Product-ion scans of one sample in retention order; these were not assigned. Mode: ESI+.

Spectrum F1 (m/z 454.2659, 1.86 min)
mz = 400.134, relInt = 14
mz = 335.046, relInt = 13
mz = 286.101, relInt = 19
mz = 267.106, relInt = 12
mz = 252.165, relInt = 11
mz = 251.153, relInt = 16
mz = 240.137, relInt = 15
mz = 215.138, relInt = 100
mz = 173.129, relInt = 13
mz = 139.092, relInt = 12
mz = 129.102, relInt = 30
mz = 116.071, relInt = 13
mz = 110.071, relInt = 18
mz = 84.084, relInt = 11

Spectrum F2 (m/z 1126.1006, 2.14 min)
mz = 923.012, relInt = 20
mz = 922.009, relInt = 23
mz = 761.644, relInt = 7
mz = 413.182, relInt = 9
mz = 409.183, relInt = 8
mz = 343.206, relInt = 6
mz = 206.097, relInt = 29
mz = 205.132, relInt = 13
mz = 205.096, relInt = 100
mz = 189.077, relInt = 11
mz = 188.071, relInt = 71
mz = 146.059, relInt = 15
mz = 132.079, relInt = 8
mz = 120.072, relInt = 7

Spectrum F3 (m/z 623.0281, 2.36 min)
mz = 623.033, relInt = 100
mz = 602.230, relInt = 29
mz = 541.011, relInt = 27
mz = 540.007, relInt = 81
mz = 528.220, relInt = 43
mz = 477.999, relInt = 42
mz = 426.251, relInt = 27
mz = 245.090, relInt = 27
mz = 203.105, relInt = 49
mz = 197.127, relInt = 91
mz = 195.075, relInt = 39
mz = 185.054, relInt = 30
mz = 130.090, relInt = 37
mz = 46.911, relInt = 34

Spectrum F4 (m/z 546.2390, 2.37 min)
mz = 333.145, relInt = 26
mz = 332.144, relInt = 100
mz = 272.960, relInt = 16
mz = 245.079, relInt = 26
mz = 235.092, relInt = 86
mz = 230.113, relInt = 38
mz = 229.120, relInt = 23
mz = 217.084, relInt = 24
mz = 215.140, relInt = 41
mz = 203.112, relInt = 21
mz = 187.107, relInt = 49
mz = 185.091, relInt = 40
mz = 157.101, relInt = 53
mz = 142.086, relInt = 21

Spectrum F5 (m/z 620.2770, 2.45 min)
mz = 558.014, relInt = 59
mz = 539.998, relInt = 100
mz = 490.860, relInt = 71
mz = 477.987, relInt = 62
mz = 393.974, relInt = 58
mz = 366.176, relInt = 58
mz = 350.671, relInt = 57
mz = 326.170, relInt = 98
mz = 241.082, relInt = 78
mz = 215.138, relInt = 69
mz = 199.071, relInt = 66
mz = 148.059, relInt = 89
mz = 129.076, relInt = 57
mz = 96.053, relInt = 55

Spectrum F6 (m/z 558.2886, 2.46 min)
mz = 359.171, relInt = 39
mz = 358.172, relInt = 100
mz = 342.152, relInt = 22
mz = 341.145, relInt = 38
mz = 325.186, relInt = 21
mz = 261.122, relInt = 19
mz = 244.092, relInt = 20
mz = 243.110, relInt = 39
mz = 227.121, relInt = 21
mz = 226.119, relInt = 54
mz = 198.124, relInt = 31
mz = 173.126, relInt = 19
mz = 118.091, relInt = 20
mz = 115.088, relInt = 29

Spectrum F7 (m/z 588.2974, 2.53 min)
mz = 402.197, relInt = 15
mz = 385.190, relInt = 16
mz = 384.186, relInt = 20
mz = 356.190, relInt = 23
mz = 340.153, relInt = 18
mz = 303.131, relInt = 70
mz = 286.105, relInt = 30
mz = 285.119, relInt = 89
mz = 275.129, relInt = 17
mz = 259.099, relInt = 15
mz = 202.084, relInt = 46
mz = 198.094, relInt = 16
mz = 187.108, relInt = 100
mz = 185.058, relInt = 17

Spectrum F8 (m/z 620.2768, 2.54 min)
mz = 540.003, relInt = 47
mz = 489.187, relInt = 36
mz = 360.135, relInt = 37
mz = 348.188, relInt = 32
mz = 344.181, relInt = 46
mz = 277.104, relInt = 41
mz = 263.135, relInt = 35
mz = 259.093, relInt = 100
mz = 241.082, relInt = 38
mz = 231.095, relInt = 63
mz = 230.126, relInt = 33
mz = 215.140, relInt = 33
mz = 197.127, relInt = 54
mz = 148.061, relInt = 45

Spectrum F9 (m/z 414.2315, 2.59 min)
mz = 244.129, relInt = 100
mz = 227.104, relInt = 41
mz = 213.123, relInt = 52
mz = 203.100, relInt = 41
mz = 183.146, relInt = 48
mz = 173.132, relInt = 30
mz = 156.078, relInt = 30
mz = 147.077, relInt = 50
mz = 143.119, relInt = 80
mz = 127.086, relInt = 33
mz = 116.069, relInt = 33
mz = 115.089, relInt = 32
mz = 110.072, relInt = 30
mz = 86.097, relInt = 30

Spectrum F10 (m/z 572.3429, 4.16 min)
mz = 474.278, relInt = 42
mz = 473.276, relInt = 100
mz = 462.280, relInt = 27
mz = 461.272, relInt = 84
mz = 376.223, relInt = 64
mz = 360.187, relInt = 41
mz = 342.178, relInt = 28
mz = 218.137, relInt = 33
mz = 217.135, relInt = 55
mz = 197.127, relInt = 44
mz = 195.110, relInt = 29
mz = 169.132, relInt = 53
mz = 120.081, relInt = 80
mz = 116.072, relInt = 29

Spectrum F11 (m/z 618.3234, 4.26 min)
mz = 618.317, relInt = 21
mz = 609.339, relInt = 22
mz = 380.158, relInt = 49
mz = 365.223, relInt = 28
mz = 360.195, relInt = 27
mz = 283.106, relInt = 37
mz = 255.109, relInt = 33
mz = 245.137, relInt = 36
mz = 230.157, relInt = 32
mz = 230.112, relInt = 100
mz = 229.152, relInt = 98
mz = 215.135, relInt = 22
mz = 213.164, relInt = 29
mz = 185.163, relInt = 34

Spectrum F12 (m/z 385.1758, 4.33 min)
mz = 385.175, relInt = 100
mz = 367.165, relInt = 22
mz = 328.186, relInt = 15
mz = 311.100, relInt = 18
mz = 287.215, relInt = 15
mz = 266.103, relInt = 14
mz = 263.099, relInt = 15
mz = 255.114, relInt = 20
mz = 202.109, relInt = 20
mz = 198.133, relInt = 24
mz = 191.078, relInt = 24
mz = 134.072, relInt = 14
mz = 117.093, relInt = 14
mz = 93.076, relInt = 15

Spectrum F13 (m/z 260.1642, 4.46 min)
mz = 243.156, relInt = 13
mz = 242.154, relInt = 47
mz = 212.099, relInt = 11
mz = 200.099, relInt = 12
mz = 199.100, relInt = 11
mz = 185.085, relInt = 13
mz = 184.075, relInt = 32
mz = 183.069, relInt = 10
mz = 172.076, relInt = 16
mz = 160.072, relInt = 18
mz = 159.068, relInt = 100
mz = 158.062, relInt = 13
mz = 131.001, relInt = 14
mz = 93.063, relInt = 11

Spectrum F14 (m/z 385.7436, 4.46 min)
mz = 342.173, relInt = 42
mz = 298.208, relInt = 78
mz = 296.198, relInt = 36
mz = 217.133, relInt = 48
mz = 199.143, relInt = 73
mz = 197.132, relInt = 36
mz = 195.111, relInt = 39
mz = 184.138, relInt = 35
mz = 171.150, relInt = 41
mz = 169.132, relInt = 47
mz = 132.103, relInt = 31
mz = 126.054, relInt = 48
mz = 121.087, relInt = 29
mz = 120.080, relInt = 100

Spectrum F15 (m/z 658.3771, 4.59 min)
mz = 584.320, relInt = 14
mz = 583.325, relInt = 45
mz = 473.274, relInt = 21
mz = 455.261, relInt = 19
mz = 427.264, relInt = 15
mz = 425.253, relInt = 14
mz = 415.736, relInt = 13
mz = 414.216, relInt = 13
mz = 376.215, relInt = 16
mz = 342.178, relInt = 14
mz = 255.109, relInt = 15
mz = 245.114, relInt = 100
mz = 229.153, relInt = 18
mz = 211.145, relInt = 14

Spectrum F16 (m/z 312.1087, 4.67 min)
mz = 312.104, relInt = 14
mz = 231.088, relInt = 14
mz = 211.084, relInt = 100
mz = 210.076, relInt = 55
mz = 185.072, relInt = 15
mz = 182.083, relInt = 39
mz = 170.074, relInt = 15
mz = 146.113, relInt = 14
mz = 137.099, relInt = 15
mz = 137.025, relInt = 13
mz = 131.001, relInt = 18
mz = 126.130, relInt = 18
mz = 99.981, relInt = 14
mz = 86.099, relInt = 14

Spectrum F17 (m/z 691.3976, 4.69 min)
mz = 584.319, relInt = 29
mz = 583.320, relInt = 53
mz = 573.365, relInt = 32
mz = 568.312, relInt = 23
mz = 493.240, relInt = 27
mz = 371.194, relInt = 23
mz = 344.178, relInt = 100
mz = 343.177, relInt = 35
mz = 245.116, relInt = 33
mz = 229.151, relInt = 38
mz = 227.101, relInt = 33
mz = 205.101, relInt = 23
mz = 176.112, relInt = 25
mz = 118.088, relInt = 25

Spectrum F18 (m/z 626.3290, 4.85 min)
mz = 623.027, relInt = 22
mz = 399.182, relInt = 18
mz = 398.183, relInt = 19
mz = 326.213, relInt = 38
mz = 325.157, relInt = 19
mz = 301.129, relInt = 98
mz = 274.139, relInt = 25
mz = 273.132, relInt = 100
mz = 254.154, relInt = 15
mz = 229.156, relInt = 20
mz = 211.144, relInt = 66
mz = 206.052, relInt = 18
mz = 184.153, relInt = 20
mz = 183.149, relInt = 50

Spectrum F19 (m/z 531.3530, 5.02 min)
mz = 531.353, relInt = 100
mz = 513.345, relInt = 19
mz = 435.702, relInt = 16
mz = 398.085, relInt = 16
mz = 347.003, relInt = 16
mz = 244.186, relInt = 15
mz = 235.118, relInt = 72
mz = 229.157, relInt = 17
mz = 217.127, relInt = 14
mz = 182.080, relInt = 15
mz = 166.106, relInt = 14
mz = 131.062, relInt = 14
mz = 127.081, relInt = 15
mz = 107.088, relInt = 16

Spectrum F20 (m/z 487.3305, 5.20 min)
mz = 436.183, relInt = 3
mz = 397.082, relInt = 2
mz = 282.184, relInt = 3
mz = 275.086, relInt = 3
mz = 264.992, relInt = 2
mz = 247.799, relInt = 2
mz = 245.207, relInt = 3
mz = 245.175, relInt = 18
mz = 244.169, relInt = 100
mz = 243.159, relInt = 3
mz = 242.154, relInt = 21
mz = 202.104, relInt = 3
mz = 116.071, relInt = 4
mz = 105.033, relInt = 2

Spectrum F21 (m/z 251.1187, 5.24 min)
mz = 251.116, relInt = 47
mz = 233.105, relInt = 54
mz = 232.099, relInt = 29
mz = 218.081, relInt = 40
mz = 209.106, relInt = 100
mz = 208.096, relInt = 38
mz = 207.093, relInt = 44
mz = 194.086, relInt = 23
mz = 192.078, relInt = 35
mz = 168.077, relInt = 23
mz = 167.071, relInt = 23
mz = 131.061, relInt = 26
mz = 117.061, relInt = 26
mz = 106.065, relInt = 34

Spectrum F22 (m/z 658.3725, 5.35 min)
mz = 523.288, relInt = 12
mz = 519.543, relInt = 11
mz = 508.282, relInt = 11
mz = 437.189, relInt = 15
mz = 344.157, relInt = 13
mz = 299.224, relInt = 11
mz = 245.170, relInt = 21
mz = 244.169, relInt = 100
mz = 243.156, relInt = 13
mz = 242.155, relInt = 57
mz = 222.993, relInt = 11
mz = 166.085, relInt = 13
mz = 149.082, relInt = 12
mz = 102.067, relInt = 14

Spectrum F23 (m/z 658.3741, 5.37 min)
mz = 564.123, relInt = 12
mz = 546.774, relInt = 12
mz = 413.267, relInt = 15
mz = 375.146, relInt = 11
mz = 245.172, relInt = 15
mz = 245.028, relInt = 11
mz = 244.169, relInt = 100
mz = 243.160, relInt = 22
mz = 242.195, relInt = 11
mz = 242.153, relInt = 32
mz = 233.079, relInt = 12
mz = 185.089, relInt = 11
mz = 119.085, relInt = 11
mz = 75.020, relInt = 13

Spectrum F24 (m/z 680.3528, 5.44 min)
mz = 456.156, relInt = 11
mz = 439.201, relInt = 10
mz = 438.197, relInt = 29
mz = 437.192, relInt = 100
mz = 420.235, relInt = 10
mz = 326.139, relInt = 17
mz = 311.142, relInt = 11
mz = 270.846, relInt = 10
mz = 266.210, relInt = 11
mz = 258.052, relInt = 11
mz = 229.153, relInt = 12
mz = 184.150, relInt = 11
mz = 183.146, relInt = 11
mz = 162.095, relInt = 10

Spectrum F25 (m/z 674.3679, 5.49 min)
mz = 473.237, relInt = 6
mz = 472.230, relInt = 6
mz = 438.012, relInt = 7
mz = 437.205, relInt = 12
mz = 397.161, relInt = 8
mz = 394.282, relInt = 6
mz = 317.219, relInt = 8
mz = 261.168, relInt = 19
mz = 260.163, relInt = 100
mz = 244.180, relInt = 6
mz = 239.124, relInt = 7
mz = 208.136, relInt = 8
mz = 124.080, relInt = 7
mz = 115.076, relInt = 6

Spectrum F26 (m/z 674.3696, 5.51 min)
mz = 514.498, relInt = 8
mz = 410.149, relInt = 8
mz = 345.135, relInt = 8
mz = 335.246, relInt = 10
mz = 292.957, relInt = 9
mz = 264.009, relInt = 7
mz = 261.167, relInt = 35
mz = 260.211, relInt = 10
mz = 260.163, relInt = 100
mz = 244.139, relInt = 9
mz = 242.985, relInt = 7
mz = 162.052, relInt = 8
mz = 119.005, relInt = 8
mz = 99.053, relInt = 8

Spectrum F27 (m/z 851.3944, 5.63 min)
mz = 807.989, relInt = 13
mz = 719.393, relInt = 8
mz = 475.276, relInt = 8
mz = 451.174, relInt = 8
mz = 438.199, relInt = 23
mz = 437.255, relInt = 8
mz = 437.191, relInt = 100
mz = 413.182, relInt = 8
mz = 295.695, relInt = 9
mz = 294.149, relInt = 9
mz = 246.115, relInt = 9
mz = 220.076, relInt = 8
mz = 186.110, relInt = 8
mz = 85.029, relInt = 8

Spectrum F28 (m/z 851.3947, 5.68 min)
mz = 848.631, relInt = 8
mz = 807.993, relInt = 13
mz = 761.029, relInt = 9
mz = 660.088, relInt = 8
mz = 659.107, relInt = 8
mz = 581.378, relInt = 10
mz = 439.198, relInt = 10
mz = 438.196, relInt = 35
mz = 437.191, relInt = 100
mz = 423.366, relInt = 9
mz = 398.223, relInt = 9
mz = 346.088, relInt = 9
mz = 294.152, relInt = 9
mz = 135.084, relInt = 8

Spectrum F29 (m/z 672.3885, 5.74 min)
mz = 437.190, relInt = 4
mz = 437.051, relInt = 4
mz = 414.152, relInt = 5
mz = 337.237, relInt = 5
mz = 280.044, relInt = 4
mz = 260.159, relInt = 4
mz = 259.187, relInt = 14
mz = 258.185, relInt = 100
mz = 258.020, relInt = 4
mz = 257.174, relInt = 8
mz = 256.168, relInt = 14
mz = 172.078, relInt = 4
mz = 152.956, relInt = 5
mz = 117.093, relInt = 4

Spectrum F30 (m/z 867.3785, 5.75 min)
mz = 714.146, relInt = 14
mz = 602.982, relInt = 12
mz = 584.186, relInt = 13
mz = 548.822, relInt = 13
mz = 469.232, relInt = 12
mz = 468.169, relInt = 13
mz = 454.176, relInt = 20
mz = 453.168, relInt = 100
mz = 450.303, relInt = 12
mz = 438.196, relInt = 32
mz = 437.193, relInt = 88
mz = 429.178, relInt = 13
mz = 386.896, relInt = 13
mz = 302.748, relInt = 12

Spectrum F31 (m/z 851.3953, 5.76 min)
mz = 847.578, relInt = 5
mz = 808.006, relInt = 8
mz = 604.335, relInt = 6
mz = 453.175, relInt = 8
mz = 439.195, relInt = 10
mz = 438.194, relInt = 29
mz = 437.193, relInt = 100
mz = 425.033, relInt = 5
mz = 377.032, relInt = 4
mz = 331.124, relInt = 5
mz = 330.763, relInt = 5
mz = 302.126, relInt = 5
mz = 261.155, relInt = 5
mz = 119.085, relInt = 5

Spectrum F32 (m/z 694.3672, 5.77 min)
mz = 692.388, relInt = 9
mz = 611.840, relInt = 9
mz = 471.250, relInt = 9
mz = 440.198, relInt = 8
mz = 439.190, relInt = 20
mz = 438.196, relInt = 28
mz = 437.191, relInt = 100
mz = 428.174, relInt = 8
mz = 408.122, relInt = 8
mz = 286.686, relInt = 10
mz = 199.108, relInt = 9
mz = 182.126, relInt = 8
mz = 134.999, relInt = 9
mz = 130.097, relInt = 8

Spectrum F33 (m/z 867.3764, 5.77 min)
mz = 757.108, relInt = 8
mz = 685.352, relInt = 7
mz = 526.869, relInt = 8
mz = 456.168, relInt = 11
mz = 455.169, relInt = 9
mz = 454.172, relInt = 21
mz = 453.240, relInt = 8
mz = 453.168, relInt = 100
mz = 439.198, relInt = 8
mz = 438.199, relInt = 30
mz = 437.194, relInt = 37
mz = 155.901, relInt = 8
mz = 142.947, relInt = 7
mz = 131.015, relInt = 10

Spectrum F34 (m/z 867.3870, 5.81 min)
mz = 715.794, relInt = 6
mz = 701.211, relInt = 6
mz = 456.178, relInt = 9
mz = 455.158, relInt = 17
mz = 454.168, relInt = 20
mz = 453.166, relInt = 100
mz = 452.994, relInt = 5
mz = 449.237, relInt = 6
mz = 438.198, relInt = 22
mz = 437.193, relInt = 93
mz = 437.018, relInt = 5
mz = 436.930, relInt = 5
mz = 431.962, relInt = 5
mz = 415.205, relInt = 8

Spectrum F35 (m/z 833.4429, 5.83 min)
mz = 559.561, relInt = 5
mz = 490.961, relInt = 5
mz = 473.154, relInt = 5
mz = 453.182, relInt = 7
mz = 439.194, relInt = 12
mz = 438.241, relInt = 7
mz = 438.194, relInt = 29
mz = 437.192, relInt = 100
mz = 423.217, relInt = 5
mz = 417.172, relInt = 6
mz = 291.224, relInt = 5
mz = 257.117, relInt = 9
mz = 230.150, relInt = 6
mz = 195.100, relInt = 7

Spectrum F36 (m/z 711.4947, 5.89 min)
mz = 667.869, relInt = 4
mz = 438.199, relInt = 7
mz = 437.194, relInt = 28
mz = 344.954, relInt = 4
mz = 300.307, relInt = 10
mz = 299.305, relInt = 41
mz = 298.292, relInt = 27
mz = 297.288, relInt = 100
mz = 282.272, relInt = 8
mz = 281.266, relInt = 9
mz = 280.261, relInt = 33
mz = 161.129, relInt = 4
mz = 147.101, relInt = 5
mz = 86.097, relInt = 4

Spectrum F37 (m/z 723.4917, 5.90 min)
mz = 478.914, relInt = 9
mz = 437.191, relInt = 77
mz = 312.303, relInt = 29
mz = 311.305, relInt = 100
mz = 310.296, relInt = 14
mz = 309.288, relInt = 84
mz = 304.112, relInt = 9
mz = 295.278, relInt = 14
mz = 294.279, relInt = 36
mz = 292.260, relInt = 22
mz = 277.286, relInt = 9
mz = 189.926, relInt = 9
mz = 173.074, relInt = 8
mz = 155.068, relInt = 10

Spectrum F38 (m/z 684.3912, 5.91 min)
mz = 439.204, relInt = 7
mz = 438.196, relInt = 20
mz = 437.193, relInt = 31
mz = 308.060, relInt = 7
mz = 274.195, relInt = 10
mz = 274.174, relInt = 12
mz = 271.186, relInt = 28
mz = 270.313, relInt = 7
mz = 270.262, relInt = 6
mz = 270.186, relInt = 100
mz = 268.166, relInt = 11
mz = 164.924, relInt = 8
mz = 123.077, relInt = 7
mz = 89.059, relInt = 7

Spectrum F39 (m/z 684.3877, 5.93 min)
mz = 438.196, relInt = 6
mz = 437.193, relInt = 24
mz = 302.036, relInt = 4
mz = 274.179, relInt = 9
mz = 271.187, relInt = 24
mz = 270.218, relInt = 5
mz = 270.185, relInt = 100
mz = 268.169, relInt = 7
mz = 214.170, relInt = 4
mz = 206.028, relInt = 4
mz = 198.956, relInt = 5
mz = 191.180, relInt = 4
mz = 183.122, relInt = 4
mz = 117.089, relInt = 5

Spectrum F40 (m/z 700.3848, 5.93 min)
mz = 439.195, relInt = 10
mz = 438.256, relInt = 12
mz = 438.196, relInt = 23
mz = 437.271, relInt = 10
mz = 437.195, relInt = 30
mz = 414.006, relInt = 11
mz = 291.102, relInt = 9
mz = 287.179, relInt = 24
mz = 286.179, relInt = 100
mz = 274.188, relInt = 10
mz = 268.257, relInt = 10
mz = 231.086, relInt = 9
mz = 184.983, relInt = 9
mz = 151.008, relInt = 12

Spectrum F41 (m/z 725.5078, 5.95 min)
mz = 440.200, relInt = 2
mz = 439.203, relInt = 3
mz = 437.191, relInt = 12
mz = 314.210, relInt = 3
mz = 312.310, relInt = 30
mz = 311.305, relInt = 100
mz = 311.078, relInt = 3
mz = 310.293, relInt = 3
mz = 309.294, relInt = 5
mz = 297.285, relInt = 3
mz = 295.280, relInt = 7
mz = 294.277, relInt = 28
mz = 230.829, relInt = 2
mz = 89.109, relInt = 3

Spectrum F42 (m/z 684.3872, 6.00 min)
mz = 438.196, relInt = 5
mz = 437.192, relInt = 10
mz = 273.197, relInt = 2
mz = 272.200, relInt = 5
mz = 271.189, relInt = 24
mz = 271.124, relInt = 2
mz = 270.184, relInt = 100
mz = 268.171, relInt = 6

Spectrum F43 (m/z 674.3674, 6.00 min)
mz = 438.195, relInt = 5
mz = 437.195, relInt = 21
mz = 298.993, relInt = 5
mz = 269.177, relInt = 5
mz = 261.165, relInt = 17
mz = 260.216, relInt = 5
mz = 260.164, relInt = 100
mz = 258.149, relInt = 13
mz = 195.142, relInt = 5
mz = 175.059, relInt = 6
mz = 135.081, relInt = 5
mz = 133.089, relInt = 7
mz = 124.856, relInt = 6
mz = 89.064, relInt = 5

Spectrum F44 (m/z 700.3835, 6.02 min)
mz = 696.932, relInt = 3
mz = 439.192, relInt = 5
mz = 437.192, relInt = 13
mz = 374.161, relInt = 2
mz = 311.292, relInt = 3
mz = 299.297, relInt = 4
mz = 288.186, relInt = 7
mz = 287.182, relInt = 32
mz = 286.293, relInt = 4
mz = 286.179, relInt = 100
mz = 285.203, relInt = 6
mz = 284.201, relInt = 13
mz = 229.147, relInt = 3
mz = 185.080, relInt = 2

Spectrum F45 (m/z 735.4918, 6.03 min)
mz = 718.152, relInt = 3
mz = 439.199, relInt = 7
mz = 438.195, relInt = 28
mz = 437.192, relInt = 100
mz = 428.153, relInt = 4
mz = 389.226, relInt = 3
mz = 324.320, relInt = 4
mz = 323.304, relInt = 36
mz = 322.303, relInt = 4
mz = 306.273, relInt = 5
mz = 242.183, relInt = 4
mz = 206.079, relInt = 3
mz = 154.939, relInt = 3
mz = 80.054, relInt = 4

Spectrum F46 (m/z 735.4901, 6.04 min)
mz = 727.381, relInt = 4
mz = 440.891, relInt = 4
mz = 439.203, relInt = 8
mz = 438.197, relInt = 37
mz = 437.274, relInt = 5
mz = 437.193, relInt = 100
mz = 325.307, relInt = 4
mz = 324.306, relInt = 11
mz = 323.306, relInt = 34
mz = 318.294, relInt = 3
mz = 307.279, relInt = 5
mz = 306.280, relInt = 10
mz = 299.300, relInt = 6
mz = 259.154, relInt = 4

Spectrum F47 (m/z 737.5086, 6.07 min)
mz = 691.930, relInt = 3
mz = 493.714, relInt = 4
mz = 439.201, relInt = 6
mz = 438.197, relInt = 20
mz = 437.302, relInt = 3
mz = 437.194, relInt = 65
mz = 422.014, relInt = 3
mz = 325.308, relInt = 4
mz = 324.309, relInt = 20
mz = 323.305, relInt = 100
mz = 320.198, relInt = 3
mz = 307.277, relInt = 8
mz = 306.278, relInt = 12
mz = 195.092, relInt = 4

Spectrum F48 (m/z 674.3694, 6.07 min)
mz = 437.193, relInt = 30
mz = 397.323, relInt = 9
mz = 348.975, relInt = 7
mz = 292.175, relInt = 7
mz = 263.173, relInt = 7
mz = 262.175, relInt = 6
mz = 261.165, relInt = 22
mz = 260.165, relInt = 100
mz = 258.148, relInt = 14
mz = 240.090, relInt = 6
mz = 185.094, relInt = 7
mz = 124.863, relInt = 6
mz = 82.948, relInt = 9
mz = 80.064, relInt = 8

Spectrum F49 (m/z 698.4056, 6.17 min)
mz = 439.211, relInt = 7
mz = 438.199, relInt = 7
mz = 437.195, relInt = 35
mz = 406.794, relInt = 7
mz = 402.966, relInt = 7
mz = 300.074, relInt = 7
mz = 289.191, relInt = 8
mz = 288.235, relInt = 7
mz = 288.196, relInt = 42
mz = 286.180, relInt = 9
mz = 285.203, relInt = 22
mz = 284.201, relInt = 100
mz = 162.052, relInt = 6
mz = 131.076, relInt = 8

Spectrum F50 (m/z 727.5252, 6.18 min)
mz = 315.322, relInt = 3
mz = 314.324, relInt = 24
mz = 313.321, relInt = 100
mz = 312.304, relInt = 4
mz = 311.304, relInt = 11
mz = 297.295, relInt = 3
mz = 296.296, relInt = 12
mz = 294.278, relInt = 3

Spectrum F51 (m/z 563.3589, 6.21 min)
mz = 347.280, relInt = 11
mz = 312.193, relInt = 15
mz = 295.185, relInt = 17
mz = 294.180, relInt = 100
mz = 293.171, relInt = 14
mz = 292.165, relInt = 54
mz = 290.200, relInt = 14
mz = 289.195, relInt = 54
mz = 288.194, relInt = 61
mz = 284.198, relInt = 29
mz = 283.226, relInt = 11
mz = 274.204, relInt = 13
mz = 273.201, relInt = 46
mz = 272.199, relInt = 30

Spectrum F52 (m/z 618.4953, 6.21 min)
mz = 477.980, relInt = 6
mz = 433.944, relInt = 6
mz = 350.656, relInt = 6
mz = 348.308, relInt = 23
mz = 347.302, relInt = 100
mz = 347.147, relInt = 6
mz = 314.325, relInt = 9
mz = 313.318, relInt = 9
mz = 308.287, relInt = 10
mz = 295.184, relInt = 6
mz = 294.184, relInt = 39
mz = 292.166, relInt = 12
mz = 272.197, relInt = 7
mz = 117.093, relInt = 6

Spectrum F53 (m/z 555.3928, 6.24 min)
mz = 325.320, relInt = 6
mz = 313.320, relInt = 6
mz = 289.198, relInt = 16
mz = 288.194, relInt = 85
mz = 286.205, relInt = 5
mz = 285.203, relInt = 13
mz = 284.199, relInt = 64
mz = 273.204, relInt = 12
mz = 272.201, relInt = 95
mz = 271.743, relInt = 5
mz = 271.187, relInt = 15
mz = 270.184, relInt = 100
mz = 162.059, relInt = 6
mz = 149.022, relInt = 6

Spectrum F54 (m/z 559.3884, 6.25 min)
mz = 289.198, relInt = 25
mz = 288.196, relInt = 100
mz = 285.201, relInt = 9
mz = 284.205, relInt = 3
mz = 273.204, relInt = 20
mz = 272.200, relInt = 94
mz = 271.189, relInt = 11
mz = 270.184, relInt = 39
mz = 263.706, relInt = 3
mz = 254.982, relInt = 3
mz = 246.109, relInt = 2
mz = 211.829, relInt = 3
mz = 199.125, relInt = 3
mz = 176.879, relInt = 2

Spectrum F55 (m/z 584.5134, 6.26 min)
mz = 402.994, relInt = 4
mz = 325.318, relInt = 6
mz = 314.324, relInt = 16
mz = 313.319, relInt = 46
mz = 296.294, relInt = 22
mz = 273.203, relInt = 18
mz = 272.246, relInt = 7
mz = 272.200, relInt = 100
mz = 271.188, relInt = 10
mz = 270.184, relInt = 33
mz = 267.236, relInt = 3
mz = 263.141, relInt = 4
mz = 184.079, relInt = 4
mz = 95.085, relInt = 3

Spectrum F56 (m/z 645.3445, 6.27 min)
mz = 645.347, relInt = 100
mz = 499.284, relInt = 11
mz = 354.240, relInt = 13
mz = 353.232, relInt = 33
mz = 336.307, relInt = 10
mz = 335.343, relInt = 7
mz = 335.303, relInt = 51
mz = 325.323, relInt = 19
mz = 325.007, relInt = 7
mz = 315.103, relInt = 33
mz = 313.316, relInt = 10
mz = 308.288, relInt = 8
mz = 160.953, relInt = 7
mz = 143.108, relInt = 12

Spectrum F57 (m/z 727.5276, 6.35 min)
mz = 667.438, relInt = 12
mz = 635.555, relInt = 13
mz = 535.278, relInt = 13
mz = 475.514, relInt = 12
mz = 438.199, relInt = 20
mz = 372.241, relInt = 13
mz = 315.331, relInt = 11
mz = 314.320, relInt = 18
mz = 313.321, relInt = 100
mz = 297.297, relInt = 11
mz = 292.947, relInt = 15
mz = 244.164, relInt = 14
mz = 219.180, relInt = 11
mz = 123.121, relInt = 13

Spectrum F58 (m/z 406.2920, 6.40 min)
mz = 369.099, relInt = 8
mz = 353.171, relInt = 12
mz = 335.147, relInt = 9
mz = 301.073, relInt = 10
mz = 213.121, relInt = 11
mz = 193.139, relInt = 16
mz = 192.139, relInt = 100
mz = 172.071, relInt = 8
mz = 156.102, relInt = 8
mz = 136.074, relInt = 14
mz = 122.060, relInt = 15
mz = 109.099, relInt = 8
mz = 77.886, relInt = 10
mz = 71.089, relInt = 11

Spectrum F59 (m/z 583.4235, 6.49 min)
mz = 353.168, relInt = 8
mz = 327.163, relInt = 9
mz = 327.031, relInt = 8
mz = 308.201, relInt = 10
mz = 302.212, relInt = 9
mz = 299.218, relInt = 29
mz = 298.259, relInt = 13
mz = 298.216, relInt = 100
mz = 296.198, relInt = 18
mz = 287.219, relInt = 31
mz = 286.216, relInt = 76
mz = 285.207, relInt = 10
mz = 284.197, relInt = 21
mz = 117.065, relInt = 7

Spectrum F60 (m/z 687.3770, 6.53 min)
mz = 410.190, relInt = 28
mz = 409.189, relInt = 100
mz = 362.321, relInt = 14
mz = 353.159, relInt = 28
mz = 347.304, relInt = 23
mz = 338.113, relInt = 11
mz = 335.151, relInt = 19
mz = 327.110, relInt = 10
mz = 321.069, relInt = 13
mz = 302.188, relInt = 10
mz = 276.053, relInt = 9
mz = 268.114, relInt = 10
mz = 260.157, relInt = 9
mz = 51.921, relInt = 9

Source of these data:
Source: Pseudomonas aeruginosa
Acquired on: maXis
Sample: medium: Todd Hewitt agar
Title: ref Bacteria Proteobacteria Gammaproteobacteria Pseudomonadales Pseudomonadaceae Pseudomonas aeruginosa VVP03
MassIVE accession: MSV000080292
